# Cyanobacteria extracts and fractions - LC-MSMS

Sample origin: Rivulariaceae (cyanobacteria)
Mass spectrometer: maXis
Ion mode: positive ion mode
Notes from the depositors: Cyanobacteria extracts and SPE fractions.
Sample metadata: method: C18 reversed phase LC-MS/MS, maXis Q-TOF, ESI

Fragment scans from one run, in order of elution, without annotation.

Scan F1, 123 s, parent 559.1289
288.9482 ... 2
357.0584 ... 3
438.8317 ... 2
454.8502 ... 2
458.8859 ... 2
559.1285 ... 100

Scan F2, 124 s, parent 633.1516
355.0569 ... 5
390.8375 ... 4
622.0396 ... 5
631.1620 ... 6
633.1521 ... 100

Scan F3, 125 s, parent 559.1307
387.9754 ... 2
424.3844 ... 2
446.9678 ... 3
559.1306 ... 100

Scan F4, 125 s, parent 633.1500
486.0140 ... 3
622.0282 ... 4
633.1494 ... 100

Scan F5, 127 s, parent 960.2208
339.1849 ... 46
339.2758 ... 7
340.1862 ... 12
341.1971 ... 21
343.2121 ... 10
357.1919 ... 10
622.0170 ... 8
644.0101 ... 100
645.0103 ... 11

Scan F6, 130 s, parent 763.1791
140.0404 ... 8
167.0301 ... 7
281.0350 ... 9
282.0058 ... 4
282.0383 ... 4
283.0348 ... 5
288.9089 ... 4
299.0519 ... 13
301.0524 ... 5
342.0068 ... 6
355.0590 ... 13
359.0223 ... 7
361.0119 ... 4
416.0333 ... 5
417.0330 ... 4
431.0807 ... 8
432.0839 ... 4
505.1091 ... 5
698.0127 ... 5
739.9670 ... 7
763.1815 ... 100

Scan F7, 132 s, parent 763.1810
140.0427 ... 7
167.0301 ... 4
207.0143 ... 5
221.0667 ... 6
299.0487 ... 9
300.0479 ... 9
301.0470 ... 13
343.0085 ... 6
358.0576 ... 4
359.0116 ... 8
411.9429 ... 5
415.0350 ... 10
417.0280 ... 6
431.0844 ... 5
622.0264 ... 6
679.9674 ... 4
705.9836 ... 7
721.9558 ... 4
763.1802 ... 100

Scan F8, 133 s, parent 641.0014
109.0044 ... 16
158.9383 ... 16
288.9135 ... 20
355.0614 ... 24
538.0139 ... 17
540.0096 ... 26
582.0205 ... 16
602.0200 ... 100
622.0262 ... 18
638.1500 ... 34
639.1552 ... 17

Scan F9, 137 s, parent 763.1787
140.0418 ... 22
150.0228 ... 5
167.0313 ... 5
221.0714 ... 4
225.0238 ... 4
239.0757 ... 5
283.0389 ... 4
299.0468 ... 7
300.0503 ... 13
355.0652 ... 6
357.0577 ... 6
417.0263 ... 6
503.1060 ... 4
505.0991 ... 6
581.8931 ... 5
602.0283 ... 5
622.0338 ... 5
644.0212 ... 7
739.9767 ... 4
763.1780 ... 100

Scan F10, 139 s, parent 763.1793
90.9423 ... 4
140.0415 ... 12
145.0049 ... 4
149.0217 ... 7
221.0638 ... 4
223.0506 ... 5
225.0269 ... 6
239.0761 ... 6
240.0794 ... 4
299.0520 ... 8
300.0513 ... 8
301.0481 ... 11
355.0625 ... 6
356.0624 ... 5
359.0190 ... 7
360.0173 ... 4
361.0169 ... 5
415.0268 ... 7
417.0243 ... 4
431.0947 ... 4
504.0983 ... 4
505.1043 ... 7
622.0363 ... 5
677.9688 ... 4
695.9857 ... 7
721.9604 ... 4
763.1816 ... 100

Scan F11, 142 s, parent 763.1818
140.0401 ... 8
149.0183 ... 6
221.0646 ... 6
225.0283 ... 5
226.0233 ... 6
239.0796 ... 10
281.0363 ... 6
299.0482 ... 24
300.0494 ... 5
301.0444 ... 9
359.0135 ... 6
622.0248 ... 9
646.3617 ... 5
677.9445 ... 5
693.9897 ... 5
763.1791 ... 100

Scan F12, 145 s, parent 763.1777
80.9143 ... 4
140.0421 ... 18
239.0791 ... 4
240.0841 ... 8
299.0511 ... 16
301.0515 ... 5
355.0631 ... 5
357.0643 ... 6
359.0101 ... 4
360.0168 ... 4
361.0141 ... 6
371.0878 ... 4
415.0330 ... 4
417.0298 ... 4
432.0814 ... 4
508.8083 ... 4
622.0167 ... 5
635.8817 ... 4
695.9791 ... 5
763.1843 ... 100

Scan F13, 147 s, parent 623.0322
269.9223 ... 5
289.9295 ... 5
331.9434 ... 10
333.9378 ... 4
351.9495 ... 7
353.9469 ... 4
393.9633 ... 20
413.9708 ... 12
415.9657 ... 12
455.9821 ... 14
457.9780 ... 6
475.9888 ... 18
477.9856 ... 35
478.9856 ... 4
540.0035 ... 86
541.0071 ... 9
558.0156 ... 30
623.0320 ... 100

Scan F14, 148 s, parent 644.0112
237.0623 ... 8
355.0514 ... 7
357.0553 ... 5
540.0119 ... 6
542.0142 ... 6
602.0245 ... 40
603.0311 ... 11
622.0245 ... 11
637.9741 ... 6
644.0106 ... 100

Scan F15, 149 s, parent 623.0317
289.9292 ... 6
331.9437 ... 8
351.9514 ... 8
353.9460 ... 4
393.9637 ... 18
413.9712 ... 13
415.9651 ... 12
455.9819 ... 16
457.9790 ... 6
475.9890 ... 19
477.9857 ... 31
478.9843 ... 4
540.0031 ... 83
541.0065 ... 11
558.0152 ... 27
623.0320 ... 100

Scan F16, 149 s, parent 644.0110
250.9228 ... 6
288.0378 ... 6
327.1818 ... 5
455.9839 ... 6
582.0153 ... 7
602.0220 ... 30
622.0394 ... 9
644.0099 ... 100

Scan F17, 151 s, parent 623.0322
269.9227 ... 4
289.9299 ... 6
329.9468 ... 4
331.9434 ... 12
351.9514 ... 7
353.9457 ... 4
393.9630 ... 20
395.9579 ... 4
413.9709 ... 13
415.9655 ... 13
455.9827 ... 19
457.9772 ... 5
475.9896 ... 19
477.9854 ... 33
478.9838 ... 4
540.0038 ... 90
541.0059 ... 9
558.0156 ... 27
623.0322 ... 100

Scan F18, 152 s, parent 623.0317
269.9234 ... 4
287.9337 ... 4
289.9301 ... 6
290.9142 ... 4
329.9474 ... 3
331.9435 ... 9
333.9393 ... 4
351.9504 ... 7
353.9469 ... 4
393.9630 ... 19
395.9595 ... 4
413.9713 ... 13
415.9659 ... 11
455.9821 ... 15
457.9789 ... 4
475.9890 ... 20
477.9849 ... 30
478.9835 ... 4
540.0038 ... 86
541.0071 ... 9
558.0147 ... 26
623.0314 ... 100

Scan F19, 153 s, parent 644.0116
455.9912 ... 5
505.3906 ... 5
582.0162 ... 5
602.0212 ... 22
622.0383 ... 8
641.3290 ... 5
644.0092 ... 100

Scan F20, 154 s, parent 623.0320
269.9223 ... 4
289.9307 ... 6
290.9143 ... 4
291.9259 ... 4
331.9435 ... 10
351.9501 ... 7
353.9471 ... 4
393.9625 ... 17
395.9599 ... 4
413.9718 ... 13
415.9655 ... 11
455.9836 ... 16
457.9792 ... 5
475.9884 ... 19
477.9846 ... 31
478.9840 ... 4
540.0040 ... 87
541.0074 ... 9
558.0144 ... 26
623.0320 ... 100

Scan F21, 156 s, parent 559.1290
170.8381 ... 3
307.1781 ... 3
329.9029 ... 3
557.3167 ... 3
559.1282 ... 100

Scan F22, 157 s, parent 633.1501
356.0628 ... 5
622.0291 ... 7
631.1620 ... 5
633.1511 ... 100

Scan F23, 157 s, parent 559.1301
179.0522 ... 3
349.7477 ... 2
377.1443 ... 2
421.8756 ... 3
557.3115 ... 3
559.1292 ... 100

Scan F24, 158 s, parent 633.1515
524.8768 ... 4
622.0259 ... 10
631.1680 ... 4
633.1501 ... 100

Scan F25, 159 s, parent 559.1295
130.9752 ... 3
384.9324 ... 2
388.8575 ... 3
435.8709 ... 2
559.1306 ... 100

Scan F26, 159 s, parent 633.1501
247.1259 ... 3
291.0392 ... 4
522.8447 ... 4
616.2525 ... 3
631.1730 ... 5
633.1489 ... 100

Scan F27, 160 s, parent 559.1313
130.9705 ... 2
288.9103 ... 7
370.3769 ... 2
390.8415 ... 2
471.4289 ... 3
559.1299 ... 100

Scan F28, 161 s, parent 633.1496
223.0459 ... 4
357.0534 ... 3
520.1874 ... 3
622.0341 ... 3
633.1489 ... 100

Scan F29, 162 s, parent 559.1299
342.8602 ... 3
343.2131 ... 3
559.1296 ... 100

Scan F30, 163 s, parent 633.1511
289.9531 ... 6
318.8618 ... 5
357.0549 ... 5
633.1509 ... 100

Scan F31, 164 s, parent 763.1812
140.0416 ... 11
167.0338 ... 10
225.0223 ... 6
283.0358 ... 6
299.0519 ... 25
300.0573 ... 9
301.0473 ... 21
359.0140 ... 11
361.0240 ... 12
417.0291 ... 6
432.0638 ... 6
622.0198 ... 9
695.9933 ... 5
705.9809 ... 6
763.1809 ... 100

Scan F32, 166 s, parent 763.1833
140.0421 ... 8
147.0413 ... 8
149.0194 ... 5
223.0651 ... 4
240.0812 ... 6
281.0385 ... 5
282.0406 ... 5
299.0516 ... 11
300.0504 ... 13
301.0362 ... 8
343.0080 ... 8
355.0648 ... 7
356.0595 ... 4
357.0621 ... 8
359.0204 ... 6
360.0163 ... 7
361.0159 ... 9
429.0740 ... 6
504.2360 ... 8
505.1050 ... 9
622.0229 ... 10
695.9707 ... 6
763.1815 ... 100

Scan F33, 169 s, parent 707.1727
305.9947 ... 5
602.0191 ... 13
622.0297 ... 15
644.0125 ... 47
645.0227 ... 14
646.0292 ... 6
705.3033 ... 5
707.1728 ... 100

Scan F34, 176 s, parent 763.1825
140.0446 ... 8
149.0208 ... 5
169.0284 ... 7
225.0276 ... 8
281.0313 ... 6
283.0342 ... 5
299.0519 ... 6
300.0490 ... 16
301.0510 ... 5
357.0649 ... 7
360.0206 ... 8
429.0837 ... 4
431.0818 ... 4
505.0970 ... 5
622.0339 ... 8
645.0049 ... 5
695.9697 ... 6
763.1813 ... 100

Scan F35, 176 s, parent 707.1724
387.2342 ... 6
390.9795 ... 6
448.8290 ... 6
602.0192 ... 10
644.0061 ... 26
645.0114 ... 5
707.1714 ... 100

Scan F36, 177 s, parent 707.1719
371.4306 ... 4
602.0211 ... 6
644.0087 ... 24
645.0190 ... 8
707.1725 ... 100

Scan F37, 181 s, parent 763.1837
73.0084 ... 5
140.0400 ... 8
149.0193 ... 7
227.0259 ... 6
299.0488 ... 20
301.0464 ... 8
341.0078 ... 7
359.0178 ... 6
360.0234 ... 10
361.0235 ... 5
418.0336 ... 5
429.0922 ... 5
763.1804 ... 100

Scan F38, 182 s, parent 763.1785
145.0049 ... 5
221.0659 ... 8
285.9908 ... 5
299.0529 ... 8
300.0453 ... 10
301.0412 ... 10
347.9750 ... 4
358.0625 ... 4
359.0234 ... 12
360.0230 ... 6
361.0085 ... 5
369.1116 ... 5
503.1076 ... 6
550.8721 ... 5
622.0324 ... 9
763.1785 ... 100

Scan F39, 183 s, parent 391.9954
204.9933 ... 1
229.9120 ... 1
279.0117 ... 1
285.0778 ... 2
311.9357 ... 1
315.0321 ... 1
317.0628 ... 1
334.9731 ... 1
336.0036 ... 1
336.9882 ... 3
338.0009 ... 2
338.9848 ... 3
345.0654 ... 2
345.9870 ... 1
347.9898 ... 1
348.9831 ... 1
350.9723 ... 2
362.9879 ... 2
363.9975 ... 22
364.9969 ... 7
365.9557 ... 1
365.9984 ... 15
366.9984 ... 2
375.9497 ... 1
376.9767 ... 2
377.9704 ... 1
378.9822 ... 2
391.9957 ... 100

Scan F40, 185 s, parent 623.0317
269.9223 ... 4
287.9341 ... 4
289.9301 ... 5
290.9132 ... 4
291.9251 ... 4
329.9488 ... 4
331.9427 ... 10
351.9507 ... 7
353.9460 ... 5
373.9545 ... 4
393.9629 ... 19
395.9577 ... 5
413.9705 ... 12
415.9651 ... 13
455.9812 ... 17
457.9769 ... 5
475.9891 ... 20
477.9856 ... 31
540.0040 ... 88
541.0068 ... 10
558.0157 ... 27
623.0316 ... 100
